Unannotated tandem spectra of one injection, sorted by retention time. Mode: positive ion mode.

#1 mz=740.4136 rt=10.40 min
123.0656:4 206.1163:3 312.1942:6 406.2361:8 448.2462:93 664.3967:56 740.4128:100

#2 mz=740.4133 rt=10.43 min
122.0579:3 153.1027:3 406.2352:8 448.2468:82 664.3989:64 740.4117:100

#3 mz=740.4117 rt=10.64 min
206.1155:5 286.1424:2 312.1940:6 314.1730:5 406.2358:4 430.2356:6 448.2467:86 664.3968:44 740.4118:100

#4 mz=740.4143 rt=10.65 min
123.0654:5 206.1159:5 312.1941:5 314.1735:4 430.2363:5 448.2466:83 664.3970:45 740.4123:100

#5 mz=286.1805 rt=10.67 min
130.0656:4 144.0447:5 159.0680:27 172.0763:9 175.0637:9 184.0769:11 186.0918:4 198.0921:8 284.1260:9 286.1809:100

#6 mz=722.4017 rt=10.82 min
122.0577:2 123.0658:4 176.1054:3 206.1154:3 241.1205:2 313.1654:2 432.2517:5 510.3350:10 634.3517:3 646.3888:100 647.3916:55 648.4005:26 722.4029:54

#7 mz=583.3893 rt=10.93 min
284.2016:100 285.2049:19 300.1965:58 301.2000:11

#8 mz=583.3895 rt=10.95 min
284.2016:100 285.2046:21 300.1963:65 301.1995:12

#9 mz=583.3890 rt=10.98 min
284.2015:100 285.2044:22 300.1962:67 301.1994:13

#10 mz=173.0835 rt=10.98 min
118.0653:5 130.0655:19 144.0809:100 173.0835:94

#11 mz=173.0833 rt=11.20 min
103.0538:4 117.0707:7 130.0645:17 144.0808:99 173.0835:100

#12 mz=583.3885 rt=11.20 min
284.2013:100 285.2046:19 300.1962:57

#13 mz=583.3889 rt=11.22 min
284.2012:100 285.2044:18 300.1962:57

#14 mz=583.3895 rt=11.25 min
284.2010:100 285.2045:18 300.1961:57

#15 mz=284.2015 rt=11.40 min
118.0651:1 130.0651:2 144.0808:10 145.0871:3 173.0844:45 174.0880:13 184.0758:14 186.0914:12 187.0981:5 198.0915:11 200.1068:5 212.1072:4 214.1223:2 284.2021:100

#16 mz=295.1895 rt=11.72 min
144.0801:9 159.0681:62 173.0837:100 184.0759:18 198.0906:17 279.1956:10 295.1907:38

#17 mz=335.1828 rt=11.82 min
91.0537:5 318.0584:18 335.1826:100

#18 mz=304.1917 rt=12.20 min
83.0853:4 95.0485:4 120.0440:39 141.0552:8 167.0340:100 185.0445:48 251.1639:8 279.1954:11

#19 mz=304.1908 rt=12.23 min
69.0697:3 83.0850:4 95.0857:4 107.0846:4 111.0072:3 120.0441:18 138.0555:6 141.0541:8 167.0339:100 167.1425:7 185.0446:51 209.0824:3 251.1650:10 279.1953:12

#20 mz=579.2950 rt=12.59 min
83.0854:2 120.0443:71 153.1280:14 290.1755:24 301.1415:100

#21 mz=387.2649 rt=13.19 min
83.0852:5 160.0759:100 205.0975:30 342.2422:16

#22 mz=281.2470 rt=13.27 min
80.0486:9 173.0837:100 198.0925:13

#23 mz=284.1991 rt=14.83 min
83.0848:5 144.0808:17 159.0674:5 173.0832:75 186.0912:22 198.0911:53 212.1064:9 282.2796:16 284.2004:100

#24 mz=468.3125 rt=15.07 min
173.0835:10 176.0708:4 186.0915:7 198.0912:3 200.0709:5 214.0862:2 228.1019:4 300.1969:100 468.3116:45

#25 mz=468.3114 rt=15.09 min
173.0836:12 186.0920:6 198.0927:5 200.0712:5 228.1029:4 300.1963:100 468.3114:47

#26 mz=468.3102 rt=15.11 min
144.0811:2 173.0836:12 186.0917:6 200.0719:4 228.1030:4 300.1969:100 468.3114:46

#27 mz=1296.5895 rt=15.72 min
659.2871:100 660.2900:33 977.9375:21 1294.1001:4 1296.5876:59

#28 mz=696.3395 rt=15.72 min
147.1167:7 239.0463:5 337.0238:25 393.0865:31 525.1799:22 581.2429:41 637.3041:100 659.2864:19

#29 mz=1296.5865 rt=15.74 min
637.3043:6 659.2866:100 660.2894:37 977.9363:16 1296.5874:54

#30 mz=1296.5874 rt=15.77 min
637.3024:4 659.2867:100 660.2907:33 977.9367:20 1296.5858:52

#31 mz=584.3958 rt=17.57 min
111.0437:5 167.1432:4 206.1897:5 244.2068:10 262.2173:100 289.1806:11 584.3939:23

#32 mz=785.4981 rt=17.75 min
315.1069:37 333.1172:5 493.3876:18 559.3099:7 785.5021:100

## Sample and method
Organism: Burkholderia thailandensis
MS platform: impact II
Preparation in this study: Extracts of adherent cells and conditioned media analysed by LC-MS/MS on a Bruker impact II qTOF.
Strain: E264
Material: bacterial culture extract
Dataset: Burkholderia thailandensis-exposed Murine Airway Epithelial and Murine Macrophage Cells and Monocultures
